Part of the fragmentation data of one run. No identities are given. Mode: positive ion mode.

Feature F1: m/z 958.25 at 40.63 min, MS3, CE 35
m/z 788.9652   46, 845.2786   37, 852.8373   83, 853.5002   62, 883.5060   27, 892.9099   30, 894.2455   36, 899.7408   22, 901.2664   34, 902.6960   54, 927.4852   27, 934.8050   26, 935.5854   50, 936.2899   30, 940.6541   67, 944.1829   100, 948.8039   33, 949.5061   39

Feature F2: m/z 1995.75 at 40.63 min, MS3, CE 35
m/z 1850.9031   9, 1856.7695   6, 1865.7839   8, 1909.9597   16, 1914.1887   15, 1938.8811   7, 1939.9260   14, 1958.2864   11, 1962.2219   6, 1963.5825   16, 1967.2192   11, 1968.8298   100, 1975.5198   33, 1982.5815   9, 1983.8286   6, 1988.1487   9, 1990.4670   6, 1992.6838   8

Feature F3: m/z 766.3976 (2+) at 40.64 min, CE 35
m/z 402.4462   17, 515.6000   5, 601.4641   5, 643.8892   14, 658.1729   16, 662.4916   7, 667.0626   100, 693.8264   13, 701.0999   15, 716.9589   8, 743.7736   20, 748.8886   16, 870.4180   5, 948.6882   5, 1017.4717   9, 1130.5454   21, 1286.8073   9, 1332.8505   22

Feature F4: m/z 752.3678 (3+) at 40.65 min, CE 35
m/z 341.3279   17, 488.4247   3, 622.1390   7, 671.5708   3, 819.2951   4, 884.7925   15, 958.0622   87, 958.7175   100, 1006.5185   10, 1007.3528   10, 1915.8650   6, 1944.1345   6, 1958.2618   7, 1972.7308   4, 1977.1862   3, 1983.9816   3, 1989.5046   4, 1997.1482   4

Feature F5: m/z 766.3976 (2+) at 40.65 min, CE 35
m/z 402.3979   12, 601.7951   6, 644.1238   11, 657.9115   10, 658.6348   12, 662.5682   8, 667.1358   100, 693.5923   7, 701.1736   15, 716.8911   10, 743.8123   22, 744.5966   6, 748.8232   9, 749.4743   8, 1130.5430   15, 1286.6135   8, 1332.7577   22, 1333.7711   12

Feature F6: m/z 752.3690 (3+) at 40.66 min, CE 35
m/z 341.2366   10, 488.3627   1, 621.9504   3, 622.5751   2, 818.9422   1, 884.5526   5, 885.2747   7, 958.3234   100, 959.1337   28, 1006.5187   4, 1007.2111   8, 1953.0690   2, 1954.6576   2, 1962.6503   2, 1977.1755   1, 1991.5676   2, 1993.0969   2, 1997.9313   1

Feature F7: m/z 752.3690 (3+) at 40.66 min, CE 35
m/z 341.2840   10, 488.3552   2, 621.9068   3, 819.2745   2, 884.6740   10, 958.2266   100, 1006.5859   7, 1007.2212   4, 1936.2512   5, 1955.4001   2, 1967.5006   4, 1969.4178   3, 1970.5154   2, 1984.1957   4, 1986.0902   2, 1988.1365   2, 1988.8206   6, 1994.5839   10

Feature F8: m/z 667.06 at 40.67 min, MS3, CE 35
m/z 314.0445   7, 385.2428   11, 402.2234   25, 403.0635   10, 453.9778   12, 507.7011   9, 515.6819   19, 540.8448   14, 544.6381   17, 553.1044   12, 601.7665   100, 602.9991   8, 610.2529   8, 635.8254   24, 644.4970   94, 649.4533   33, 653.3071   9, 658.0479   21

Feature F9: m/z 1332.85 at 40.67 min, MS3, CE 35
m/z 432.0323   5, 772.5602   7, 773.6125   7, 818.3992   6, 989.9059   8, 1001.7556   11, 1019.1302   9, 1019.7681   100, 1088.9016   4, 1124.4185   7, 1174.0468   9, 1201.7212   10, 1202.7075   11, 1219.6780   18, 1270.8083   26, 1288.4680   10, 1314.6709   19, 1315.7595   8

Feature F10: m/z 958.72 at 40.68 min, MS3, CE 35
m/z 789.6591   10, 797.6031   9, 838.9693   12, 844.6143   17, 853.2110   100, 875.6473   15, 894.4244   10, 901.3427   9, 902.4119   29, 903.1785   13, 927.2831   12, 935.4400   31, 936.2117   19, 940.3506   24, 941.1933   31, 944.2475   59, 948.9643   27, 949.5942   28

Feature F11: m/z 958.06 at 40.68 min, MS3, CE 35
m/z 789.0001   23, 797.6194   17, 839.0765   13, 844.2178   13, 853.2173   100, 875.5964   16, 884.5457   22, 892.4912   18, 893.9587   16, 901.7264   17, 902.6114   14, 909.6102   17, 935.4675   36, 936.1614   25, 940.8557   32, 943.9738   49, 944.6282   31, 948.9016   23

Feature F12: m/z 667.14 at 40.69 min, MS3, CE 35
m/z 385.2529   12, 402.4531   58, 403.4432   13, 409.2212   13, 454.8771   9, 515.4061   23, 525.4356   11, 529.3243   12, 536.6290   10, 544.7045   35, 592.6968   25, 601.7432   100, 602.5897   19, 618.3552   13, 644.1609   69, 649.1758   12, 658.0432   91, 658.9688   13

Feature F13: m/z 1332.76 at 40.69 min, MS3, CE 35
m/z 390.8772   5, 553.4303   9, 554.7659   5, 618.2677   7, 703.2668   8, 968.1611   7, 1001.6677   6, 1019.7437   100, 1027.8564   15, 1070.8313   6, 1087.6804   6, 1088.5045   9, 1104.8400   5, 1202.6860   9, 1270.8506   9, 1297.5126   6, 1314.6136   34, 1316.1265   6

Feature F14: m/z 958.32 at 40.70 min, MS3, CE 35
m/z 844.2097   27, 844.9101   16, 853.0316   87, 853.6697   72, 865.3938   15, 875.9058   17, 884.5964   16, 892.9442   28, 894.3000   27, 902.6889   23, 909.5654   17, 914.7729   16, 935.2934   78, 936.3770   35, 940.4170   38, 941.3538   26, 944.3182   100, 949.1289   52

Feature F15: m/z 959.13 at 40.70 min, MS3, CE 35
m/z 797.9543   11, 831.9346   11, 853.3557   100, 853.9794   40, 883.7898   11, 884.9883   20, 892.8702   15, 901.9911   11, 903.1682   26, 910.7161   11, 927.9898   18, 935.8164   42, 936.5347   18, 940.8416   47, 941.5192   16, 944.4899   55, 945.1580   19, 949.7913   60

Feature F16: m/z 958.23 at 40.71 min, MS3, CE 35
m/z 788.9997   13, 797.5845   16, 844.3063   27, 853.0197   72, 853.6848   18, 875.6424   13, 880.9599   9, 884.5203   13, 892.6203   12, 893.9033   13, 901.4434   12, 910.0999   10, 934.8206   9, 935.6486   40, 940.3465   21, 941.0063   12, 944.1638   100, 949.1866   31

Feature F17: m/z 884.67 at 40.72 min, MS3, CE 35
m/z 376.9117   12, 545.5670   13, 599.6715   19, 624.5322   48, 646.9847   16, 682.7835   9, 701.8443   18, 703.6634   25, 748.4778   18, 758.4583   19, 773.3458   23, 779.5494   100, 838.7145   10, 847.1227   11, 866.7850   44, 870.7203   65, 875.2731   37, 876.0938   18

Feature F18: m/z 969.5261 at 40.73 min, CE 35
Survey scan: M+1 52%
m/z 397.2914   5, 496.3757   9, 593.3088   5, 609.7497   2, 610.5197   5, 625.3881   2, 643.3820   100, 688.3105   5, 695.4224   2, 705.6845   2, 706.3706   16, 723.4262   36, 742.4255   13, 787.4612   2, 805.4404   35, 822.5124   41, 951.5920   5, 952.5790   3

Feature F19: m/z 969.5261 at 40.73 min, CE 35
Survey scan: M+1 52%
m/z 397.2007   7, 496.3224   10, 497.2787   4, 593.2838   4, 610.3610   7, 643.3876   100, 644.4526   33, 688.4000   4, 706.3391   16, 707.4417   7, 723.4113   36, 724.4042   18, 742.4147   13, 743.4875   7, 805.4128   32, 806.4341   20, 822.4853   39, 823.4932   21

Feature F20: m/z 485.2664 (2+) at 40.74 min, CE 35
m/z 148.1178   2, 213.1353   1, 228.0620   10, 247.1732   4, 282.1982   2, 299.2029   2, 327.1819   48, 360.1985   14, 411.8224   2, 424.3372   1, 546.3411   1, 593.3460   2, 610.4126   40, 643.3881   100, 706.3741   1, 723.4601   13, 805.4523   6, 822.4299   28

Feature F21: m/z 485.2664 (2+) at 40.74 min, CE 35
m/z 148.0796   3, 228.0663   11, 247.1102   3, 298.9709   3, 327.1089   47, 328.2565   4, 360.1583   19, 411.6620   2, 593.2983   2, 610.3447   35, 611.4561   6, 643.3700   100, 644.4466   17, 723.4276   12, 724.5216   2, 805.3894   5, 822.4557   23, 823.5594   4

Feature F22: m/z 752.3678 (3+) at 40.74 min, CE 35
m/z 341.2397   8, 621.9505   4, 671.7042   2, 818.9951   2, 884.5464   6, 885.2943   5, 958.2925   100, 959.0586   14, 1006.5481   6, 1007.2993   6, 1926.7517   2, 1934.8707   2, 1958.6036   6, 1965.1757   5, 1966.6637   7, 1982.4203   3, 1985.6711   6, 1994.1449   2

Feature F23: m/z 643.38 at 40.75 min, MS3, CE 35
m/z 197.0650   1, 256.3102   2, 284.1669   23, 300.1708   2, 320.2350   4, 365.1388   12, 369.2780   15, 370.9680   1, 379.2475   4, 383.2184   4, 397.2246   56, 399.1744   2, 450.3232   6, 468.3593   19, 478.3358   21, 496.4032   100, 607.2215   2, 625.3552   11

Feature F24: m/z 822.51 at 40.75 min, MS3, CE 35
m/z 369.3359   4, 397.2180   4, 426.3950   4, 451.0023   7, 478.3124   6, 522.3724   4, 593.3652   5, 595.1335   5, 609.3399   18, 688.4150   9, 692.4558   11, 706.2701   16, 708.5654   4, 722.8751   5, 787.5047   11, 794.8295   7, 804.4645   8, 805.4022   100

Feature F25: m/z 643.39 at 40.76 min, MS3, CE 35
m/z 243.2068   1, 284.0822   20, 300.2635   2, 320.1558   3, 337.0686   2, 342.3128   1, 365.2083   9, 369.2964   14, 379.1513   2, 383.2684   1, 397.2055   53, 450.3858   4, 451.5625   1, 468.4352   19, 478.3775   22, 496.3385   100, 514.5356   1, 625.5226   12

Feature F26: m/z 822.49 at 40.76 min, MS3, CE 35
m/z 397.1996   7, 496.3397   8, 539.3190   4, 591.4916   4, 593.2606   7, 609.3920   10, 674.2999   5, 678.4093   4, 692.4610   10, 705.7955   3, 706.4163   15, 708.9380   4, 723.4227   13, 777.5650   5, 787.5183   9, 794.4970   8, 804.4810   18, 805.5162   100

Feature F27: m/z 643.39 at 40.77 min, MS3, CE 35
m/z 197.1144   2, 243.0460   2, 256.1721   2, 284.0801   25, 320.2681   4, 337.0717   3, 342.3103   2, 365.2394   10, 369.2160   15, 379.3030   3, 397.1951   48, 450.3500   6, 468.3652   17, 478.4050   20, 496.2848   100, 597.3911   2, 607.4297   2, 625.4752   7

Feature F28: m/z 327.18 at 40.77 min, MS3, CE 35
m/z 196.0654   1, 228.0227   100, 239.9135   1, 282.2034   23, 298.9323   19, 309.1853   12, 310.1997   56

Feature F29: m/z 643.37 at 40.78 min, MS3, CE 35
m/z 242.9433   1, 284.1679   23, 319.9850   2, 337.1332   2, 351.3014   2, 365.2520   10, 369.3658   14, 379.2986   2, 397.2924   66, 423.6434   1, 433.5099   1, 450.3628   5, 468.3065   20, 478.4093   21, 496.2711   100, 597.5239   1, 607.7004   2, 625.4949   16

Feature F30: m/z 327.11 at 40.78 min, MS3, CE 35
m/z 227.9677   100, 240.2969   2, 264.4106   3, 281.1350   7, 282.2090   20, 292.1753   2, 298.9797   16, 309.3580   12, 310.3432   49

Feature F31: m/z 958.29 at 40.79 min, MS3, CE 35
m/z 797.3677   10, 843.9384   18, 844.6488   10, 853.1118   100, 875.2047   12, 883.5754   10, 884.3807   14, 892.4780   15, 893.2756   15, 894.1367   14, 901.6844   26, 902.7638   23, 909.7491   14, 935.6104   38, 940.2579   28, 941.1323   32, 944.3264   61, 949.2815   41

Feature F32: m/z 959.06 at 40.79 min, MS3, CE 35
m/z 798.1118   21, 832.2424   17, 839.6627   25, 844.8497   16, 846.2728   18, 853.4319   100, 854.2137   17, 885.3796   17, 894.8599   16, 901.2558   19, 902.7023   31, 935.8218   53, 936.9627   16, 940.5222   25, 941.1436   16, 944.6237   94, 949.5851   45, 950.1891   17

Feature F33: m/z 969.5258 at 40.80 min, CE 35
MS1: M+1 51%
m/z 397.3056   5, 478.3279   2, 496.2666   11, 593.4399   4, 610.5061   8, 643.4053   100, 688.3958   4, 705.7324   3, 706.5261   18, 723.5175   37, 742.4662   19, 787.3417   3, 794.5845   3, 804.6351   3, 805.5383   33, 822.5009   41, 951.5158   6, 952.5837   3

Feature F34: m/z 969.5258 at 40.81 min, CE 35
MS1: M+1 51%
m/z 397.2706   7, 496.3113   7, 593.3912   5, 610.4127   8, 643.4012   100, 644.3821   31, 706.3919   15, 707.4877   7, 723.4835   35, 724.5134   15, 742.4670   14, 743.5119   5, 805.4672   33, 806.4073   16, 822.5200   39, 823.5795   19, 951.6839   4, 952.5316   6

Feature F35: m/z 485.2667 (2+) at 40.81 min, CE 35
m/z 147.9747   2, 213.1563   1, 228.1118   9, 247.1094   3, 282.1672   1, 298.9547   2, 327.1288   42, 360.2806   16, 411.7407   3, 546.2266   2, 593.4764   2, 610.3674   37, 643.3860   100, 723.3787   13, 742.4694   1, 805.5527   3, 822.4818   26

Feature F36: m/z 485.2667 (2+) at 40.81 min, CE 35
m/z 148.0091   2, 213.1133   2, 228.0332   10, 247.0908   3, 298.9399   2, 327.1168   46, 328.1646   2, 360.2047   20, 411.8791   4, 546.3277   2, 610.3851   37, 611.3066   4, 643.3980   100, 644.4942   13, 723.4327   11, 805.4078   4, 822.4512   25, 823.5898   6

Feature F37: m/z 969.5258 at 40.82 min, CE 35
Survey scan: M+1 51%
m/z 496.3550   7, 497.3559   8, 611.4918   8, 643.4149   52, 644.4465   100, 645.5312   20, 706.4115   7, 707.3941   19, 723.4432   14, 724.4702   39, 725.5254   9, 743.4157   18, 805.5018   11, 806.4413   41, 807.5052   12, 822.4927   9, 823.5092   50, 824.5378   15

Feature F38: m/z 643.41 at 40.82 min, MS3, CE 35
m/z 284.2260   24, 300.1664   3, 320.0817   3, 337.1853   2, 342.3694   1, 351.4406   1, 365.2057   9, 369.1958   12, 379.1532   3, 397.3367   49, 450.3919   3, 468.4030   20, 477.7345   2, 478.4096   16, 496.3041   100, 508.3372   1, 607.4766   2, 625.4567   12

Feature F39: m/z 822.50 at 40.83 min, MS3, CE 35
m/z 397.2206   5, 496.3293   8, 522.2985   7, 595.3118   5, 609.3793   8, 610.2325   4, 651.0261   5, 674.3227   10, 688.4221   8, 692.4195   19, 706.4822   13, 708.4348   7, 723.4271   11, 777.5299   7, 787.5027   8, 794.5679   12, 804.6349   27, 805.5290   100

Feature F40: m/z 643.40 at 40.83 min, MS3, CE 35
m/z 243.2248   1, 284.1943   19, 300.1906   3, 320.2259   3, 342.3600   1, 360.3093   1, 365.1841   7, 369.2746   15, 379.4469   2, 383.4132   1, 397.2205   46, 450.3265   4, 468.3749   16, 478.3093   23, 496.3195   100, 508.2480   2, 607.2695   2, 625.3789   13

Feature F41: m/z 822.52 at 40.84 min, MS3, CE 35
m/z 397.2275   4, 478.3416   5, 496.3157   11, 591.6180   13, 609.3340   17, 660.6249   3, 674.3472   6, 678.4011   10, 688.2811   6, 692.1049   18, 706.2412   20, 709.1398   6, 723.4300   19, 759.5895   7, 787.3625   9, 794.5175   11, 804.6262   12, 805.4855   100

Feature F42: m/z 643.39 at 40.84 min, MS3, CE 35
m/z 242.9416   2, 284.2213   18, 300.0616   2, 320.1641   3, 351.3294   1, 365.2274   7, 369.3015   12, 379.3365   2, 383.3817   2, 397.1784   46, 450.4603   3, 468.2950   17, 478.3510   17, 496.3431   100, 508.2867   2, 597.5353   2, 625.4237   11

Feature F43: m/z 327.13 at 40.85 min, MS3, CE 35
m/z 214.1816   3, 228.1276   100, 264.1926   4, 268.3688   1, 281.6023   5, 282.2966   14, 299.1809   20, 309.2444   10, 310.2829   35

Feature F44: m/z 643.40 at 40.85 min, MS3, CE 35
m/z 243.2457   2, 256.2160   1, 284.1701   21, 300.2677   1, 320.1475   2, 337.3297   2, 351.3014   2, 365.2417   12, 369.3676   14, 379.1838   2, 397.2722   54, 399.1630   2, 450.4336   4, 468.3899   16, 478.4100   20, 496.4115   100, 508.2817   2, 625.4274   17

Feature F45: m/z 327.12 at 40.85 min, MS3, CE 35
m/z 214.0926   1, 228.0057   100, 241.2643   2, 282.1577   20, 298.9177   18, 309.2768   9, 310.2843   32

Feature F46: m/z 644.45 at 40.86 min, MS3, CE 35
m/z 284.1266   15, 285.0733   11, 351.9362   3, 366.1870   5, 369.3908   6, 370.3100   8, 397.2547   24, 398.3354   46, 400.2112   3, 450.5824   4, 451.5839   4, 468.1653   8, 469.3956   19, 478.4146   7, 479.3387   19, 496.3995   25, 497.4148   100, 626.3474   14

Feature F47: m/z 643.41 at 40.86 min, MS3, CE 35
m/z 196.9077   2, 256.3742   2, 284.2065   16, 360.3289   1, 365.1554   8, 369.2363   13, 379.1154   2, 395.2123   3, 397.2127   49, 398.4921   1, 450.2115   3, 468.3880   24, 469.3729   2, 478.3134   23, 489.2553   1, 496.3452   100, 497.3873   3, 625.3963   16

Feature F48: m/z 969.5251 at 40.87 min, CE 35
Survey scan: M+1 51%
m/z 397.3578   6, 478.3447   3, 496.2908   9, 593.3652   5, 610.4423   5, 643.4637   100, 688.2721   4, 695.4105   3, 705.7892   5, 706.4755   14, 723.4071   37, 742.3931   17, 787.4642   2, 794.5300   3, 805.4670   36, 822.4760   45, 951.4705   5, 952.5596   4

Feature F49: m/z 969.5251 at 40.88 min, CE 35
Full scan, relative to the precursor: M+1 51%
m/z 397.2162   5, 496.3069   9, 593.3548   5, 610.4207   8, 643.3801   100, 644.3951   30, 706.3800   15, 707.5162   5, 723.4441   35, 724.4221   13, 742.4288   14, 743.3976   5, 805.4684   30, 806.4282   14, 822.4435   38, 823.5693   14, 951.5347   4, 952.4962   6

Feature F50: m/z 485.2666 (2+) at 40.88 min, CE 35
m/z 148.0598   2, 228.0749   11, 247.1244   3, 299.0067   2, 327.0972   42, 360.1559   14, 411.8180   2, 424.3164   1, 546.3908   2, 593.4464   1, 610.3681   36, 625.2975   1, 643.3767   100, 723.4108   12, 805.3710   4, 822.4182   27

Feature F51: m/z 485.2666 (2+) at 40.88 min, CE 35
m/z 148.0859   2, 228.1260   10, 247.2316   3, 299.0408   4, 327.1501   48, 328.2460   3, 360.1795   19, 411.7241   2, 593.3148   2, 610.3482   38, 611.4380   8, 643.4063   100, 644.4916   15, 723.4395   12, 724.5186   3, 805.5068   3, 822.4761   23, 823.5048   6

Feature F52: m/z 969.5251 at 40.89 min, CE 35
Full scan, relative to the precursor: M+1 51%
m/z 496.3268   8, 497.3868   8, 611.4146   8, 643.4437   55, 644.4341   100, 645.4286   15, 706.3985   8, 707.3754   18, 723.4684   15, 724.4927   48, 743.4748   15, 805.6507   11, 806.4732   39, 807.4877   10, 822.6567   12, 823.5020   51, 824.5772   8, 952.5029   7

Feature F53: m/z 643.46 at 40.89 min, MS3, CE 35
m/z 243.1085   2, 284.0642   17, 320.1924   1, 342.1204   1, 365.1973   8, 369.2523   12, 379.2394   2, 397.2536   50, 399.1266   1, 450.1973   3, 468.3362   19, 478.3467   19, 489.3605   1, 496.2682   100, 508.2155   1, 607.2125   3, 625.4267   14

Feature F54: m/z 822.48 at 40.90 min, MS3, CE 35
m/z 284.0815   3, 397.4536   5, 496.3924   9, 522.4302   4, 650.5748   4, 660.2569   4, 688.5207   7, 692.5223   9, 706.3254   26, 709.2972   6, 723.5448   9, 759.6356   4, 760.3719   4, 777.6042   4, 787.4546   14, 794.5865   22, 804.4745   14, 805.5416   100

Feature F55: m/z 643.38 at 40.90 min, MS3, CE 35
m/z 256.0833   1, 284.1628   18, 300.2847   2, 320.1418   3, 337.2894   1, 351.2651   1, 365.3261   9, 369.3192   14, 379.2344   2, 383.3326   2, 397.2291   47, 450.3267   5, 468.3491   17, 478.3890   23, 496.2766   100, 579.4085   1, 625.4673   13

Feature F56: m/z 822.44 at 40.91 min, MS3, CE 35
m/z 299.2599   4, 397.4760   4, 496.3749   10, 539.3960   6, 593.1675   4, 595.2734   4, 609.6076   9, 688.3099   7, 691.2607   4, 692.5985   16, 706.4061   21, 708.5018   4, 723.3425   23, 777.1159   7, 787.3775   9, 794.5927   8, 804.7111   45, 805.5076   100

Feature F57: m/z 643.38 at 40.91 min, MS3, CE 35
m/z 212.9728   1, 243.2325   3, 283.3951   2, 284.0670   15, 300.1570   4, 365.1186   12, 369.3189   16, 379.4679   2, 397.3045   51, 450.5930   3, 451.5342   1, 468.3614   19, 478.3490   19, 496.2574   100, 508.1274   3, 597.2816   2, 607.4172   1, 625.3599   11

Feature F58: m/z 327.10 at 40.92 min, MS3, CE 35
m/z 211.1705   1, 214.0229   1, 228.0310   100, 240.1086   1, 264.3301   2, 282.1451   10, 298.9927   13, 309.4378   7, 310.3313   27

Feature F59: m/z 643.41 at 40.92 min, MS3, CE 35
m/z 243.0346   2, 256.3098   2, 284.1688   22, 300.1152   1, 320.0624   2, 337.3190   2, 342.1842   1, 365.2402   8, 369.2405   17, 379.1041   4, 397.2449   48, 450.2365   2, 468.3130   14, 477.8229   2, 478.4478   21, 496.3619   100, 597.8149   3, 625.4466   13

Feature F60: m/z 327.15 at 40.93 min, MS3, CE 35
m/z 210.4821   3, 214.0143   2, 228.0427   100, 264.1583   2, 281.6638   2, 282.3195   5, 298.7843   15, 299.4106   4, 309.3752   13, 310.2837   35

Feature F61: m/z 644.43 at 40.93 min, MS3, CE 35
m/z 284.0717   20, 285.1343   15, 320.4142   2, 365.1863   6, 366.2429   11, 369.3082   6, 370.2716   11, 397.2015   24, 398.2434   46, 451.1662   5, 468.4804   4, 469.4520   19, 478.4055   7, 479.3278   18, 496.3337   34, 497.3837   100, 608.3735   2, 626.4711   15

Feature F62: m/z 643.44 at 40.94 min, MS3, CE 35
m/z 243.0517   4, 247.1898   3, 284.1019   29, 300.3037   3, 320.0330   5, 364.6808   6, 365.3029   7, 369.3253   12, 397.1509   58, 398.2868   7, 450.3660   7, 468.2838   16, 469.2070   2, 478.4418   25, 479.3382   5, 496.3120   100, 497.3649   9, 625.3829   14

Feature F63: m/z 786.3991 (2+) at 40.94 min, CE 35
m/z 242.9964   3, 373.2318   3, 390.2191   18, 486.3248   3, 503.2255   21, 549.4579   3, 763.3352   13, 809.5474   17, 883.5467   7, 1023.4019   7, 1069.5338   100, 1070.5137   6, 1182.6088   17, 1186.5332   8, 1240.4510   3, 1257.5620   10, 1329.5822   16, 1385.5596   24

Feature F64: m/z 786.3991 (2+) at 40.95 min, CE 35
m/z 390.2249   24, 503.2374   27, 549.3275   5, 763.4128   11, 769.3094   7, 809.4886   16, 810.4571   5, 1023.4878   6, 1069.5322   100, 1070.5410   49, 1182.6211   18, 1183.7870   9, 1257.5466   13, 1258.5475   9, 1329.6217   15, 1330.6970   16, 1385.6135   19, 1386.6088   15

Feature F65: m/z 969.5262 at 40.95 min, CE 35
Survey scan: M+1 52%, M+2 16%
m/z 496.3163   8, 497.3995   10, 611.3856   8, 643.5136   71, 644.4485   100, 645.4357   34, 706.4098   8, 707.3992   22, 723.5792   18, 724.4838   45, 725.4868   16, 743.4515   18, 805.6044   14, 806.4406   41, 807.5002   19, 822.6102   12, 823.5289   50, 824.4537   21

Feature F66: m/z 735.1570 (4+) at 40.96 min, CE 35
m/z 647.9350   10, 665.8320   37, 695.3772   4, 702.5062   66, 750.9888   8, 821.0900   14, 863.7307   23, 887.4011   100, 888.3041   3, 936.4177   22, 1866.9674   4, 1921.3811   9, 1973.5208   4, 1976.7981   3, 1979.8270   7, 1983.9343   5, 1989.6554   4, 1992.8972   6

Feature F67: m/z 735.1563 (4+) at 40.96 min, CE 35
m/z 648.0982   9, 665.8899   41, 688.5398   4, 695.3961   3, 702.6249   83, 751.0994   12, 821.0549   8, 863.3792   4, 864.0434   21, 881.5283   3, 887.4860   100, 936.6456   22, 1914.9093   3, 1917.4524   3, 1935.1194   3, 1957.7097   6, 1979.1722   6, 1981.6409   5

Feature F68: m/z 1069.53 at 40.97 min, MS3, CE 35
m/z 424.2633   7, 467.2553   8, 495.2527   15, 521.2130   4, 542.4982   3, 559.1075   2, 592.1605   3, 613.5129   3, 623.4199   28, 656.3217   4, 684.3773   19, 727.3326   5, 737.3970   4, 755.3835   50, 809.5459   10, 882.8058   2, 883.4359   100, 980.6405   4

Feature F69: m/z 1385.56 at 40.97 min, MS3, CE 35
m/z 585.2851   27, 616.2041   15, 623.2426   50, 796.2324   34, 883.5883   45, 909.4735   34, 991.2402   38, 997.2335   36, 1006.2609   73, 1023.4519   15, 1108.5713   23, 1143.6580   61, 1157.6542   26, 1158.6521   22, 1186.9805   14, 1240.3857   23, 1257.5275   100, 1368.9464   15

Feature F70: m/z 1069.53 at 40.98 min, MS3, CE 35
m/z 353.2556   3, 363.3267   2, 386.3221   2, 424.2584   10, 495.2195   11, 521.3026   3, 549.4159   4, 613.3329   8, 623.3102   26, 656.3862   6, 684.4113   22, 727.3044   9, 737.2158   4, 755.3835   74, 809.5697   16, 865.4532   4, 883.5112   100, 980.5256   2

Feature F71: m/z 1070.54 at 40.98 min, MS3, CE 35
m/z 424.3257   7, 467.8673   6, 495.1561   11, 496.3187   13, 543.7282   5, 623.4631   24, 624.5447   13, 657.4868   11, 684.4498   24, 685.3864   28, 727.4044   7, 737.4020   9, 755.4075   31, 756.4591   51, 810.2539   14, 883.4125   94, 884.4332   100, 980.5715   7

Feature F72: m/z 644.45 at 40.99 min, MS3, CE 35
m/z 284.1199   20, 285.2481   15, 320.2763   3, 365.2010   5, 366.2291   7, 369.2686   10, 370.3446   13, 397.2390   28, 398.2830   44, 451.3776   4, 468.5557   5, 469.4107   25, 478.3663   8, 479.3994   25, 496.5417   42, 497.3311   100, 509.2700   3, 626.4557   13

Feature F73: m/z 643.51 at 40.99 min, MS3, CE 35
m/z 243.2888   3, 284.1850   22, 285.1899   4, 365.1329   9, 369.3293   17, 381.3378   3, 397.2177   51, 398.3574   7, 450.4415   7, 468.3589   16, 469.2812   6, 478.2433   31, 479.1690   6, 496.3184   100, 497.3575   20, 509.1759   2, 625.2698   16, 626.3557   2

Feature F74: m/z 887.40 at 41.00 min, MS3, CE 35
m/z 643.5995   39, 682.3220   34, 706.4189   32, 708.7433   30, 717.4618   37, 757.3926   31, 784.3478   34, 810.6291   55, 822.1357   96, 839.5801   100, 840.5574   45, 848.5981   30, 849.7911   93, 854.5126   71, 862.9831   60, 869.9777   38, 872.1176   98, 875.6360   73

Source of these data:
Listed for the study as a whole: food metagenome, blank sample
Mass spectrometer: LTQ-FT (Thermo Fisher Scientific)
This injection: food: Yogurt; organism: food metagenome
Study: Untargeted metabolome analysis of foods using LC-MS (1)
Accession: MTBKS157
